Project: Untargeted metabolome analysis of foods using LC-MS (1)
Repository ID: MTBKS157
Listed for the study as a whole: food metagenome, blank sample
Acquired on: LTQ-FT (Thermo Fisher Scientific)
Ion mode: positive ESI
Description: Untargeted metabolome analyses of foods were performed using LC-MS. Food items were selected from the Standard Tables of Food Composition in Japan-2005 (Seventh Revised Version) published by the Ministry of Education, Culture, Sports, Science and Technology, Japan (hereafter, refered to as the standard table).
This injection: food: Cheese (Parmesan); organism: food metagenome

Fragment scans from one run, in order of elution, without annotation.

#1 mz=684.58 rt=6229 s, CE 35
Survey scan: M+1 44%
Ion m/z:
355.2504, 383.3430, 397.3304, 493.4154, 565.5031, 593.5865
intensity:
5, 35, 63, 4, 100, 4

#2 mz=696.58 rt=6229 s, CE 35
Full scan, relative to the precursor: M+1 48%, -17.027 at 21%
Ion m/z:
381.3337, 383.3911, 397.4428, 409.3765, 423.2363, 425.1875, 451.4810, 563.5369, 591.6039, 664.3999, 678.7740, 679.5045
intensity:
5, 18, 60, 38, 13, 5, 6, 28, 100, 8, 17, 30

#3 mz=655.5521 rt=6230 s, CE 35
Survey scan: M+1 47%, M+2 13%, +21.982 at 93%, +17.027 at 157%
Ion m/z:
239.0234, 250.1491, 303.2820, 325.2814, 332.1051, 384.2034, 405.2875, 417.2376, 429.3605, 521.5217, 543.1818, 557.8770, 567.7557, 623.2509, 624.3515, 628.8760, 637.2891, 638.1089
intensity:
10, 11, 13, 20, 12, 42, 27, 10, 12, 11, 18, 14, 13, 33, 25, 15, 100, 26

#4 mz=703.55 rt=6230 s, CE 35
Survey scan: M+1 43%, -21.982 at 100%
Ion m/z:
293.2070, 294.2460, 295.2786, 321.3262, 419.2009, 420.4389, 421.4568, 431.3572, 449.4018, 474.4261, 475.4857, 531.3851, 585.8143, 586.5997, 587.5963, 613.5255, 614.6026, 615.6005
intensity:
14, 9, 19, 19, 17, 13, 36, 13, 9, 10, 24, 9, 8, 23, 49, 8, 76, 100

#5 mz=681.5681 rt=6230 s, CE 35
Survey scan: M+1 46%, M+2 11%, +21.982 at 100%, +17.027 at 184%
Ion m/z:
201.0000, 383.2809, 408.4017, 425.4741, 453.4811, 482.3132, 529.6805, 548.3688, 564.5905, 565.7589, 581.5545, 591.6909, 592.4913, 593.6749, 595.2709, 617.6138, 649.7413, 663.5825
intensity:
8, 18, 13, 18, 15, 7, 9, 8, 8, 18, 7, 9, 15, 9, 8, 13, 10, 100

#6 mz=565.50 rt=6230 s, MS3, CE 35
Ion m/z:
165.2389, 171.0653, 177.2399, 189.1245, 205.2595, 206.9691, 217.3876, 225.4117, 235.2519, 253.1533, 270.9927, 281.0147, 313.5029, 327.2726, 351.3867, 547.4562
intensity:
9, 8, 9, 4, 7, 5, 56, 11, 25, 100, 18, 13, 78, 4, 7, 6

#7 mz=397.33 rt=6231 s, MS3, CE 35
Ion m/z:
121.1627, 132.9898, 135.0934, 141.0929, 167.4133, 182.8920, 193.2910, 206.9614, 217.2577, 235.2059, 253.0553, 271.0263
intensity:
5, 4, 8, 6, 5, 4, 4, 16, 25, 36, 100, 14

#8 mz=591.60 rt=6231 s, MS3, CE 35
Ion m/z:
193.2385, 206.3190, 206.9299, 217.2088, 234.8476, 235.4776, 243.6976, 245.4720, 247.3444, 253.2505, 261.3684, 263.3128, 265.3522, 279.2838, 281.3887, 321.2181, 514.0930, 517.3670
intensity:
26, 8, 23, 55, 18, 13, 9, 19, 17, 100, 8, 30, 43, 43, 13, 12, 9, 6

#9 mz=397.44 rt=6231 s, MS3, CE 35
Ion m/z:
150.9993, 161.0549, 189.1371, 193.1057, 207.2553, 217.2981, 235.2087, 253.1307, 271.1005
intensity:
8, 8, 4, 6, 6, 28, 36, 100, 17

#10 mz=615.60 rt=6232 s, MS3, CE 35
Ion m/z:
199.4268, 275.4948, 291.1772, 295.2572, 302.2725, 331.1688, 333.3699, 335.6715, 389.7070, 559.6982
intensity:
56, 94, 98, 24, 25, 72, 53, 67, 100, 47

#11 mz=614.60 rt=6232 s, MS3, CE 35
Ion m/z:
263.2056, 275.3421, 277.2639, 301.6296, 334.2935, 335.4650, 359.3784, 422.2571, 571.8193
intensity:
51, 27, 100, 36, 35, 35, 32, 35, 75

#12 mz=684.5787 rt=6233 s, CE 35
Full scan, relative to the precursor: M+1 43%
Ion m/z:
355.3278, 383.3791, 397.3405, 425.3398, 493.4870, 565.5220, 593.6855, 665.6099, 666.8789
intensity:
8, 43, 70, 5, 5, 100, 8, 6, 6

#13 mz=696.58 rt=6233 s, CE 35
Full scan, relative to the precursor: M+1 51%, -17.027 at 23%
Ion m/z:
381.4628, 383.4317, 397.3174, 409.3489, 423.3622, 425.4927, 451.4707, 491.5394, 563.5169, 591.5012, 619.5279, 664.3774, 679.3779
intensity:
5, 15, 59, 37, 11, 5, 9, 5, 22, 100, 4, 7, 46

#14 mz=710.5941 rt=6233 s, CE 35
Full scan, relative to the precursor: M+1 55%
Ion m/z:
381.3887, 383.3433, 384.3516, 397.2766, 398.3636, 409.4069, 410.3647, 411.4160, 435.4735, 547.6168, 564.5928, 575.5497, 591.4697, 592.5812, 593.6006, 663.5670, 680.4730, 681.5344
intensity:
79, 77, 10, 12, 19, 100, 15, 16, 15, 38, 22, 84, 12, 60, 13, 84, 21, 9

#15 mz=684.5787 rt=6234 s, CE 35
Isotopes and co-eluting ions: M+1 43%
Ion m/z:
355.3897, 381.3674, 383.3493, 384.3541, 397.2897, 398.3680, 399.4316, 409.3541, 411.4638, 521.4749, 549.5751, 565.5728, 566.5605, 567.5523, 637.4319, 655.1184
intensity:
13, 58, 100, 12, 11, 20, 6, 6, 8, 7, 75, 9, 37, 12, 42, 9

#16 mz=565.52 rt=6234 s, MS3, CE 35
Ion m/z:
165.2139, 207.1462, 217.2693, 235.1452, 239.4629, 244.8688, 245.5904, 253.0910, 263.2978, 271.1079, 281.1259, 313.3901, 357.6470, 433.9003, 453.4654, 547.3546
intensity:
10, 32, 49, 83, 61, 17, 62, 100, 6, 49, 7, 11, 23, 5, 21, 5

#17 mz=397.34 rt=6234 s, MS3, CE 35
Ion m/z:
119.2749, 133.2176, 135.0405, 137.0640, 140.9965, 165.0868, 175.1028, 178.9694, 190.6369, 197.2555, 207.1844, 217.2149, 235.2309, 245.4580, 253.0843, 271.0127, 281.2713, 379.1892
intensity:
4, 4, 4, 5, 4, 5, 5, 6, 6, 5, 17, 14, 30, 5, 100, 8, 5, 12

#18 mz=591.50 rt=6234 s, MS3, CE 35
Ion m/z:
167.1524, 175.2108, 179.4744, 186.9593, 207.1981, 216.8587, 225.4433, 235.1723, 247.1458, 253.1163, 263.3911, 265.3224, 270.8824, 279.1227, 281.2439, 297.7712, 299.2303, 353.3318
intensity:
19, 7, 26, 11, 9, 35, 9, 21, 7, 100, 22, 49, 26, 58, 17, 9, 18, 12

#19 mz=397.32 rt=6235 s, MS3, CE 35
Ion m/z:
135.1639, 150.9724, 179.0066, 193.1216, 196.9746, 207.2093, 217.1820, 235.2418, 253.1525, 271.0916
intensity:
6, 6, 8, 6, 4, 15, 20, 25, 100, 23

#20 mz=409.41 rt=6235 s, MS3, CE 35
Ion m/z:
124.7154, 134.9721, 139.0728, 162.8434, 165.2455, 209.2990, 247.3560, 265.1885, 303.5038, 321.3685, 335.5526, 353.5786, 359.0534
intensity:
40, 10, 12, 19, 26, 19, 10, 100, 10, 6, 36, 26, 13

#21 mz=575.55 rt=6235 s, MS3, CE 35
Ion m/z:
187.4262, 229.0197, 237.2506, 247.3024, 265.3634, 311.6908, 319.4596, 339.3774, 483.7161, 501.5064, 539.7370
intensity:
15, 20, 17, 46, 100, 26, 59, 55, 10, 50, 16

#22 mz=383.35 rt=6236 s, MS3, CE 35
Ion m/z:
108.9876, 123.1853, 124.8467, 137.1228, 151.1338, 165.1560, 211.2066, 221.1143, 238.9635
intensity:
14, 5, 15, 9, 10, 6, 9, 14, 100

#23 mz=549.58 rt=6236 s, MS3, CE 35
Ion m/z:
210.9627, 237.2345, 239.1593, 265.3826, 285.3395, 313.3860, 321.2235
intensity:
17, 79, 21, 6, 27, 100, 4

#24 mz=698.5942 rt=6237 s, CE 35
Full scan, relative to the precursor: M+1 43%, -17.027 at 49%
Ion m/z:
383.4379, 384.3713, 397.3766, 398.3317, 399.3724, 409.4634, 410.4541, 411.4670, 424.3867, 452.4238, 467.4724, 468.5128, 564.5228, 591.6876, 592.5695, 593.5355, 679.6860, 680.6549
intensity:
21, 12, 58, 47, 26, 18, 35, 16, 12, 11, 16, 12, 19, 22, 100, 38, 12, 72

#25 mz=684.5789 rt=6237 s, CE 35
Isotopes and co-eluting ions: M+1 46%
Ion m/z:
355.3324, 383.4227, 397.3669, 493.3897, 565.4865, 665.4760, 666.7182
intensity:
5, 46, 66, 5, 100, 5, 5

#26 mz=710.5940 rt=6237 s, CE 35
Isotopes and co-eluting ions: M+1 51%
Ion m/z:
383.4432, 397.2760, 409.4601, 423.5176, 451.4442, 563.5370, 591.6019, 679.3287
intensity:
24, 40, 44, 15, 10, 30, 100, 11

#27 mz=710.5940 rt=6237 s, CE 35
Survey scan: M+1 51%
Ion m/z:
381.4249, 383.3273, 384.3943, 397.3964, 398.3989, 409.3956, 410.4840, 411.4340, 435.4011, 547.5200, 564.5590, 575.5829, 592.5957, 593.5832, 662.9992, 663.6645, 680.6869, 681.4682
intensity:
93, 96, 16, 25, 19, 100, 16, 18, 20, 39, 25, 100, 60, 18, 20, 83, 24, 10

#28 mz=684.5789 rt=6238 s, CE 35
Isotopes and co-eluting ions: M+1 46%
Ion m/z:
355.3091, 381.3506, 383.3650, 384.3342, 397.4332, 398.3296, 399.3313, 409.4643, 411.4389, 521.6292, 549.5254, 565.8209, 566.6093, 567.6301, 637.4901, 655.1827
intensity:
13, 50, 100, 16, 11, 18, 7, 4, 6, 6, 67, 11, 43, 11, 43, 13

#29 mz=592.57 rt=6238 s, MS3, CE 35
Ion m/z:
207.0515, 214.3288, 217.2421, 218.3279, 235.0777, 236.2001, 247.3998, 253.0995, 254.2275, 262.1758, 272.1554, 280.4400, 299.6031, 314.3291, 326.9293, 328.3924, 373.5129, 494.8107
intensity:
24, 12, 76, 39, 12, 21, 35, 49, 100, 11, 19, 52, 15, 9, 11, 9, 44, 40

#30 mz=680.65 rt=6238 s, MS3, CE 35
Ion m/z:
230.7645, 378.3288, 379.7319, 397.3706, 424.6572, 428.4498, 526.4113, 563.5395, 564.6469, 592.6013, 594.7859, 636.9147, 637.7750, 652.6302, 662.7416
intensity:
100, 44, 49, 26, 64, 36, 34, 19, 48, 16, 20, 38, 42, 29, 66

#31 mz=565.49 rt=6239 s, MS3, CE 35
Ion m/z:
207.2799, 217.1803, 223.1971, 235.0621, 235.6686, 239.1691, 245.4175, 253.0957, 263.3481, 267.5470, 313.4716, 547.3272
intensity:
9, 100, 12, 17, 62, 39, 9, 65, 13, 17, 45, 10

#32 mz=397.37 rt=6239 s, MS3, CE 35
Ion m/z:
120.9209, 134.9313, 147.1288, 151.1227, 164.9931, 173.0999, 179.2208, 189.1519, 207.2935, 217.1247, 235.2380, 253.1495, 271.0071
intensity:
8, 7, 5, 16, 5, 5, 11, 5, 27, 52, 46, 100, 29

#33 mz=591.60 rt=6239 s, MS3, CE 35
Ion m/z:
169.1619, 217.3220, 223.4620, 243.2923, 253.0924, 261.1849, 263.2193, 277.4722, 279.3941, 321.2705, 445.1864, 502.4323
intensity:
16, 75, 17, 16, 100, 25, 16, 48, 92, 20, 22, 11

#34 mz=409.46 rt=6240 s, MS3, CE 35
Ion m/z:
150.8885, 191.1858, 207.2127, 236.8815, 247.3021, 265.4465, 335.4320
intensity:
13, 31, 16, 14, 26, 100, 26

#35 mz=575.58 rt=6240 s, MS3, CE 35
Ion m/z:
177.4821, 193.3855, 196.1004, 203.0631, 237.1758, 263.3165, 265.3662, 339.0721, 339.7236, 343.2432, 345.5905, 423.2172, 477.7646, 483.1217, 501.5587, 557.8747
intensity:
20, 27, 11, 23, 67, 29, 95, 59, 51, 17, 36, 45, 16, 45, 100, 27

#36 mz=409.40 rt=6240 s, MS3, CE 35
Ion m/z:
121.0531, 135.1305, 144.9650, 150.8576, 162.9872, 165.2547, 173.8598, 177.3007, 247.6282, 265.3245, 274.5758, 321.3492, 335.6547
intensity:
11, 26, 24, 4, 8, 14, 21, 15, 4, 100, 5, 14, 8

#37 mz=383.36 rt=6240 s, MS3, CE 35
Ion m/z:
123.1285, 126.4830, 136.9084, 164.8527, 221.1580, 239.0804, 281.6790, 297.1165, 313.1835
intensity:
14, 14, 26, 31, 10, 100, 6, 9, 21

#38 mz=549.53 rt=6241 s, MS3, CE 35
Ion m/z:
211.0350, 219.2576, 221.1573, 229.4074, 237.3430, 239.1459, 293.2812, 313.2686, 321.3901, 346.4829, 353.3682, 377.1686, 475.6757, 491.6154
intensity:
34, 19, 24, 8, 11, 14, 23, 100, 14, 8, 16, 16, 41, 12

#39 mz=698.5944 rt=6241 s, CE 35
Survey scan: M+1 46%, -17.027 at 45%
Ion m/z:
383.3748, 384.4179, 397.3104, 398.3422, 399.4438, 409.4084, 410.3642, 423.3859, 424.4679, 467.3269, 551.4952, 564.4988, 579.4354, 591.7155, 592.5618, 593.5045, 680.2280, 681.1359
intensity:
14, 11, 43, 41, 6, 24, 29, 9, 16, 12, 7, 24, 6, 21, 100, 27, 62, 20

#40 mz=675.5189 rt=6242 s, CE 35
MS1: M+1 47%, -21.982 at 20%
Ion m/z:
293.2395, 321.3641, 383.3705, 419.3415, 515.5010, 587.6049, 615.6243, 657.5840
intensity:
49, 6, 5, 47, 4, 100, 7, 5

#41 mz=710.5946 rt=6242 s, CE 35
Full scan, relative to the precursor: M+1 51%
Ion m/z:
381.3232, 383.4025, 397.4255, 409.3325, 423.3224, 451.5294, 563.5109, 591.5434, 678.3514, 679.3756, 692.3668
intensity:
5, 22, 43, 34, 17, 13, 27, 100, 5, 6, 5

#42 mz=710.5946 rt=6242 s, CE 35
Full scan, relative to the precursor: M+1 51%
Ion m/z:
381.4222, 383.3727, 384.3519, 397.3245, 398.3760, 409.4021, 410.3397, 411.4686, 435.4473, 547.6100, 564.5623, 575.5076, 592.5689, 593.5894, 663.0411, 663.6894, 680.2430, 681.2722
intensity:
72, 79, 11, 24, 21, 100, 17, 14, 18, 41, 20, 81, 59, 21, 17, 69, 15, 12

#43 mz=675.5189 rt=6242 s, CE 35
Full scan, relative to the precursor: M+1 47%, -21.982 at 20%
Ion m/z:
293.2284, 294.2606, 295.2759, 311.1740, 323.3979, 383.4482, 405.3095, 419.4892, 420.3304, 421.3314, 561.5958, 587.5923, 588.5823, 589.5338
intensity:
21, 12, 21, 5, 4, 7, 10, 16, 22, 44, 13, 10, 57, 100

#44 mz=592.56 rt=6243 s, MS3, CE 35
Ion m/z:
207.4490, 217.1960, 218.1673, 219.2707, 235.3270, 248.3693, 253.1842, 253.9534, 261.4996, 265.2365, 356.5659, 494.3438, 574.9819
intensity:
17, 32, 11, 25, 100, 12, 10, 14, 15, 11, 11, 9, 9

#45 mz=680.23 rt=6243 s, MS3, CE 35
Ion m/z:
249.3953, 274.1307, 384.4479, 410.3046, 412.3657, 423.9339, 451.5225, 452.3503, 564.3517, 565.0037, 592.6454, 620.7814, 625.8171, 662.5631
intensity:
8, 14, 14, 34, 39, 14, 63, 11, 68, 16, 9, 100, 15, 42

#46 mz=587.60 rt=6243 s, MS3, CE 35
Ion m/z:
274.2154, 275.2997, 292.1868, 293.3070, 317.1058, 321.3229, 327.3885, 333.3656, 361.4296, 531.6141
intensity:
11, 13, 5, 100, 12, 35, 11, 21, 12, 9

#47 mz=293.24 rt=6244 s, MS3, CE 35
Ion m/z:
210.6778, 275.1300
intensity:
64, 100

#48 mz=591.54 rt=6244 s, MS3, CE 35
Ion m/z:
175.1846, 176.8064, 205.1023, 209.2083, 217.2438, 235.1808, 237.5181, 247.1626, 253.1315, 261.2215, 263.4130, 270.9795, 279.3185, 281.3201, 303.4142, 339.3203, 381.1182, 499.7267
intensity:
13, 20, 10, 12, 66, 56, 16, 16, 100, 11, 9, 26, 41, 34, 15, 19, 22, 12

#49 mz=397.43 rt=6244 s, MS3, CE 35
Ion m/z:
120.9874, 137.0947, 141.2726, 147.0110, 161.0149, 191.1782, 196.9659, 207.2359, 217.1860, 225.2996, 235.3313, 253.1541, 271.0381, 281.1737, 299.0894, 379.3591
intensity:
7, 6, 7, 6, 7, 6, 4, 5, 23, 8, 20, 100, 13, 4, 11, 7

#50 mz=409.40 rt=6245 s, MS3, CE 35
Ion m/z:
135.3215, 148.9619, 163.1607, 164.9197, 177.1235, 191.1472, 209.6265, 219.3551, 237.3458, 247.2324, 251.1215, 265.2021, 303.4727
intensity:
8, 9, 14, 7, 4, 26, 7, 4, 20, 18, 5, 100, 12

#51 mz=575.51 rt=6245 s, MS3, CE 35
Ion m/z:
163.1188, 201.2949, 237.1080, 247.2241, 249.1185, 265.2393, 293.3501, 311.6709, 319.3314, 321.2886, 337.1180, 339.2675, 399.4429, 469.8578, 483.6929, 501.5384
intensity:
7, 35, 39, 72, 28, 61, 26, 50, 25, 18, 30, 33, 16, 43, 53, 100

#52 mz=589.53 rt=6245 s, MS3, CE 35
Ion m/z:
170.1556, 274.2421, 290.1615, 293.2692, 294.2524, 295.3959, 318.3900, 323.5163, 331.3447, 334.3205, 509.2340, 532.6151, 533.5316
intensity:
100, 39, 32, 22, 68, 89, 30, 20, 56, 38, 39, 71, 93

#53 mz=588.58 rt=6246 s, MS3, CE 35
Ion m/z:
275.2708, 278.9768, 291.2305, 293.3713, 295.3953, 322.3242, 333.2277, 334.3057, 335.4606, 351.2182, 361.3887, 362.4216, 389.4395, 403.6633, 532.3975, 533.4003, 545.5427
intensity:
11, 13, 9, 100, 17, 24, 43, 36, 95, 34, 53, 15, 43, 16, 10, 49, 10

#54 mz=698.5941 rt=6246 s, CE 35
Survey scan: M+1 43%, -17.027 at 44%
Ion m/z:
383.4621, 384.3770, 397.3441, 398.3182, 399.4144, 409.4388, 410.4464, 423.4481, 424.3541, 467.5022, 563.9558, 564.6325, 565.6137, 591.6995, 592.6475, 593.6600, 680.2004, 681.4023
intensity:
15, 14, 60, 50, 7, 20, 31, 14, 10, 16, 8, 17, 11, 18, 100, 34, 76, 19

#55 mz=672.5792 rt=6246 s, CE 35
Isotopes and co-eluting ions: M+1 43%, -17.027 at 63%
Ion m/z:
329.1198, 383.3893, 384.4247, 397.4005, 398.2853, 399.3001, 459.3810, 551.1848, 566.6331, 567.6051, 654.0401, 655.3090
intensity:
7, 10, 12, 12, 19, 12, 5, 4, 36, 35, 19, 100

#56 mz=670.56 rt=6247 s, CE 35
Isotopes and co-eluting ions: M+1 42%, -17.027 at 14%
Ion m/z:
383.3470, 397.3915, 493.5389, 524.6344, 525.6181, 543.2704, 565.5876, 593.6325, 651.8811, 653.0153
intensity:
45, 75, 18, 6, 15, 7, 100, 4, 5, 49

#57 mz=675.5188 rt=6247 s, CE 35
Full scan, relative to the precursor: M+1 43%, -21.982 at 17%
Ion m/z:
293.2136, 419.4820, 515.4782, 587.6251, 615.6582
intensity:
47, 51, 4, 100, 7

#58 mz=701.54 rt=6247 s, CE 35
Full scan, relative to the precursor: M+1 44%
Ion m/z:
319.3878, 419.3881, 445.3558, 473.4540, 585.5302, 612.9879, 613.6422
intensity:
17, 35, 12, 13, 21, 12, 100

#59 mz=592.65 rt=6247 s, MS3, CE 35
Ion m/z:
213.9843, 217.1724, 253.5533, 261.3427, 266.5778, 270.5861, 279.3208, 310.3096, 327.2876, 328.5005, 353.2704, 494.5624, 518.1308, 574.4393
intensity:
97, 16, 96, 17, 95, 100, 10, 34, 60, 23, 24, 72, 42, 85

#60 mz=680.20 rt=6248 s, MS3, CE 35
Ion m/z:
224.6730, 384.3513, 452.5819, 564.6479, 592.8029
intensity:
21, 41, 79, 100, 29

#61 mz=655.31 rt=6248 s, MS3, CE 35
Ion m/z:
240.9108, 295.2606, 309.5490, 329.3967, 353.1254, 373.1713, 445.2895, 551.2623, 611.6470, 624.6169, 636.6973
intensity:
15, 20, 13, 63, 42, 64, 20, 100, 84, 54, 13

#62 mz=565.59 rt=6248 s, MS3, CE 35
Ion m/z:
161.1379, 196.9390, 207.0555, 207.8864, 217.0208, 225.1783, 235.1570, 239.1344, 253.1948, 270.3035, 313.2824, 357.7528, 453.4441, 547.3196
intensity:
13, 22, 8, 9, 19, 15, 31, 6, 100, 6, 16, 5, 8, 14

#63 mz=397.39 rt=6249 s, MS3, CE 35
Ion m/z:
123.0780, 125.0055, 133.0134, 134.9853, 137.1122, 151.1365, 153.1359, 155.0485, 157.0817, 206.9475, 217.1954, 235.1266, 253.1360, 263.0087, 270.7596, 281.4263, 304.4043, 309.3428
intensity:
13, 6, 13, 12, 8, 16, 10, 7, 10, 22, 50, 59, 100, 7, 9, 36, 11, 6

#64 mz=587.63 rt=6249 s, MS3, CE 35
Ion m/z:
263.3187, 274.2157, 275.1509, 291.4279, 293.3807, 303.1699, 333.2286, 335.1172, 348.1379, 361.3680, 530.8727, 531.5268, 543.6011
intensity:
6, 36, 4, 8, 83, 5, 100, 5, 9, 7, 21, 31, 11

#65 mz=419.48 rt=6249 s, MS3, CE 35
Ion m/z:
210.9608, 239.3249, 263.2271, 273.0689, 275.5162, 293.2141, 333.3523, 363.1803
intensity:
6, 13, 15, 11, 13, 100, 47, 24

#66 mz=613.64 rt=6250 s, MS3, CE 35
Ion m/z:
263.2726, 292.1345, 293.3079, 319.3842, 321.4456, 333.4203, 345.4663, 347.4468, 359.0881, 557.5250
intensity:
14, 43, 73, 100, 47, 46, 35, 28, 18, 11

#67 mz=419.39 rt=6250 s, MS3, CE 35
Ion m/z:
246.2234, 275.1000, 291.4008, 293.3375, 333.4748
intensity:
11, 100, 31, 70, 41

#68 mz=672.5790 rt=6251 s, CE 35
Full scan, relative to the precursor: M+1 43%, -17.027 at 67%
Ion m/z:
329.0408, 384.2625, 397.1368, 398.3863, 399.4214, 459.4508, 494.4155, 566.6005, 567.6699, 653.9699, 655.3156
intensity:
5, 5, 6, 10, 9, 4, 5, 20, 15, 16, 100

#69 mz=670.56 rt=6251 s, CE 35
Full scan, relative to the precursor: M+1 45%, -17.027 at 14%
Ion m/z:
383.3917, 397.4060, 493.5786, 524.4811, 525.4895, 543.1439, 565.5005, 652.4713, 653.1151
intensity:
56, 74, 23, 5, 9, 4, 100, 8, 47

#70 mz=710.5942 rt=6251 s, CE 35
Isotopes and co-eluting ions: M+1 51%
Ion m/z:
383.2841, 397.3846, 409.4701, 423.4049, 451.4181, 563.5396, 591.5314, 678.6347, 679.4180
intensity:
20, 40, 38, 10, 9, 25, 100, 5, 10

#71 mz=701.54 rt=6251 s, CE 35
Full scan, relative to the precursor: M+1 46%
Ion m/z:
293.2581, 319.3134, 381.3960, 383.4193, 409.4619, 419.4441, 445.2737, 473.3828, 585.5529, 591.4317, 613.5508
intensity:
33, 18, 4, 9, 4, 37, 15, 8, 19, 5, 100

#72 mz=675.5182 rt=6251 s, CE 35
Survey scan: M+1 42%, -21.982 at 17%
Ion m/z:
293.2611, 383.4160, 419.4136, 515.5876, 587.5628, 615.6521
intensity:
39, 5, 44, 7, 100, 7

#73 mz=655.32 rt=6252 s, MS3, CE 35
Ion m/z:
241.3203, 285.3082, 295.2303, 305.4513, 308.9139, 327.3625, 329.2356, 373.2269, 391.4213, 435.5023, 456.0468, 459.2546, 551.3162, 567.3711, 572.5148, 611.5063, 625.9689, 636.5082
intensity:
40, 78, 54, 27, 88, 18, 33, 41, 20, 47, 42, 48, 77, 45, 26, 100, 18, 20

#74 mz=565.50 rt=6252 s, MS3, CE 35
Ion m/z:
148.5155, 165.0210, 179.0858, 207.2264, 217.1495, 235.2031, 253.1605, 271.1519, 274.2317, 281.3574, 313.3416, 357.2302, 467.6673, 547.6313
intensity:
5, 10, 7, 5, 47, 62, 100, 27, 20, 10, 46, 5, 27, 22
